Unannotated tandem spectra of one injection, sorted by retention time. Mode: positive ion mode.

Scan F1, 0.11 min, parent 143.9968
**TALL (above 30% of base peak)** 84.960	120.024	122.019
**MEDIUM (5-30%)** 97.008	102.948	102.970	121.966
**SHORT (below 5%)** 78.997	83.930	102.013	103.956	120.981	125.965	126.955

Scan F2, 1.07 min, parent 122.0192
**TALL (above 30% of base peak)** 122.019
**MEDIUM (5-30%)** 62.929	97.008
**SHORT (below 5%)** 78.997	84.960	95.049	100.025	116.966

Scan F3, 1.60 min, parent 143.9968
**TALL (above 30% of base peak)** 84.960	120.024	122.019
**MEDIUM (5-30%)** 97.008	102.970	120.981	121.966
**SHORT (below 5%)** 60.987	62.930	78.997	102.013	103.956	116.049	121.026

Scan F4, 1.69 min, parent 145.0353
**TALL (above 30% of base peak)** 122.019
**MEDIUM (5-30%)** 62.929	84.960	97.008	121.966
**SHORT (below 5%)** 60.987	85.963	102.970	103.955	126.955

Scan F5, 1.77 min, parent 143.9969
**TALL (above 30% of base peak)** 84.960	120.024	122.019
**MEDIUM (5-30%)** 97.007	102.970	120.981	121.966
**SHORT (below 5%)** 62.929	78.997	86.096	102.013	103.956	121.027	125.986

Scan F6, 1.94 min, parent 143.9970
**TALL (above 30% of base peak)** 84.960	120.024	122.019
**MEDIUM (5-30%)** 97.008	102.970	120.981	121.966
**SHORT (below 5%)** 56.965	62.930	78.997	86.097	102.013	103.956	121.027

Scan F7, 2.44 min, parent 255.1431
**TALL (above 30% of base peak)** 255.143
**MEDIUM (5-30%)** 83.022	195.111	232.930
**SHORT (below 5%)** 58.939	215.106

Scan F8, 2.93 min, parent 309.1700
**TALL (above 30% of base peak)** 309.167
**MEDIUM (5-30%)** 53.286	56.108	61.469	66.859	86.097	90.131	96.708	97.306	162.230

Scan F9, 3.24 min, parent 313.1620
**TALL (above 30% of base peak)** 313.161
**MEDIUM (5-30%)** 86.096	120.081	248.900	255.059
**SHORT (below 5%)** 261.278	298.902

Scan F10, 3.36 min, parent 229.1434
**TALL (above 30% of base peak)** 70.065
**MEDIUM (5-30%)** 186.099	195.104
**SHORT (below 5%)** 86.096	151.004

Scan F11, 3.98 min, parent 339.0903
**TALL (above 30% of base peak)** 90.977	271.103
**MEDIUM (5-30%)** 87.977	293.083	311.095
**SHORT (below 5%)** 62.982	198.075

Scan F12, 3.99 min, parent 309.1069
**TALL (above 30% of base peak)** 309.107
**MEDIUM (5-30%)** 159.039
**SHORT (below 5%)** 76.893	87.086	183.220	290.211	291.098	291.214	293.363

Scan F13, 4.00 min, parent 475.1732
**TALL (above 30% of base peak)** 142.939	475.173
**MEDIUM (5-30%)** 64.978	365.208
**SHORT (below 5%)** 62.982	70.003	81.965

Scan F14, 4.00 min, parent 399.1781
**TALL (above 30% of base peak)** 64.978	399.176
**MEDIUM (5-30%)** 54.035

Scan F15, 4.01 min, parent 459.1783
**TALL (above 30% of base peak)** 142.938
**MEDIUM (5-30%)** 64.978	80.948
**SHORT (below 5%)** 54.986	94.925	224.750	268.155	351.873

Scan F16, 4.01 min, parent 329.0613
**TALL (above 30% of base peak)** 80.948
**MEDIUM (5-30%)** 235.050	237.047	258.066	260.062
**SHORT (below 5%)** 61.919	79.921	84.960	85.122	175.014	201.019	214.945	217.057	311.159

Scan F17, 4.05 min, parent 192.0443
**TALL (above 30% of base peak)** 169.028	187.039
**MEDIUM (5-30%)** 56.965	105.070	133.065
**SHORT (below 5%)** 52.083	83.976

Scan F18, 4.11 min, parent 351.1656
**TALL (above 30% of base peak)** 226.082	351.167
**MEDIUM (5-30%)** 129.130	136.904	226.102	233.250	307.191
**SHORT (below 5%)** 53.967

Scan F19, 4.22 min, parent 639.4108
**TALL (above 30% of base peak)** 232.122	371.258
**MEDIUM (5-30%)** 214.111	250.132	257.117	275.127	353.248	372.261	389.269	414.262	439.259	457.269
**SHORT (below 5%)** 396.251	440.261

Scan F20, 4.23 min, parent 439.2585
**TALL (above 30% of base peak)** 232.122	275.127	371.258
**MEDIUM (5-30%)** 214.111	250.133	353.247	372.261	389.269
**SHORT (below 5%)** 196.101	233.124	257.118	293.139	312.264	396.256

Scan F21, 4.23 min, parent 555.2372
**TALL (above 30% of base peak)** 105.003	286.100	311.095
**MEDIUM (5-30%)** 62.982	102.975	127.969	187.017	285.116	289.112	312.098	329.105
**SHORT (below 5%)** 87.977	323.021	535.121

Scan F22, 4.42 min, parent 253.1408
**TALL (above 30% of base peak)** 253.141
**MEDIUM (5-30%)** 128.104

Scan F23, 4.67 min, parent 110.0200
**TALL (above 30% of base peak)** 87.004
**MEDIUM (5-30%)** 67.055	77.999	96.009
**SHORT (below 5%)** 55.019	68.050	69.045	72.938	81.070	82.065	83.061	86.007	90.947

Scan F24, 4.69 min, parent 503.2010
**TALL (above 30% of base peak)** 265.069
**MEDIUM (5-30%)** 261.121	266.074	503.202
**SHORT (below 5%)** 51.994	54.912	187.954	193.875	235.870	310.793

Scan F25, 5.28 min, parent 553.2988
**TALL (above 30% of base peak)** 202.084
**MEDIUM (5-30%)** 140.892	148.073	174.832	327.167	337.214

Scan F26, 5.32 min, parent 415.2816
**TALL (above 30% of base peak)** 119.086	415.279
**MEDIUM (5-30%)** 120.089	193.165	334.731
**SHORT (below 5%)** 52.917	124.828

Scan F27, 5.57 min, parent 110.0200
**TALL (above 30% of base peak)** 87.004
**MEDIUM (5-30%)** 77.999	96.009
**SHORT (below 5%)** 67.055	69.045	72.937	86.006	90.948

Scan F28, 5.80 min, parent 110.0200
**TALL (above 30% of base peak)** 87.004
**MEDIUM (5-30%)** 77.999	96.009
**SHORT (below 5%)** 67.055	69.045	72.937	86.006	90.948

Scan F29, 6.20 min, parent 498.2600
**TALL (above 30% of base peak)** 167.980	437.203	498.258
**MEDIUM (5-30%)** 124.938	184.073	198.973	438.203
**SHORT (below 5%)** 53.959	62.982	217.037	324.128

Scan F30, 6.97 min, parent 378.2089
**TALL (above 30% of base peak)** 335.167	337.182	355.194
**MEDIUM (5-30%)** 333.153	338.185
**SHORT (below 5%)** 60.968	95.095	145.913	231.216	255.150	281.181	353.177

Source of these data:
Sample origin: Rattus norvegicus
Instrument: Q Exactive
Setting: site NY
Material: cecum
Extract: 50% MeOH
Method: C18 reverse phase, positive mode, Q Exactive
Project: CMI - SEED - Cecum Metabolomics
Tags: rat, cecum, SEED, CMI
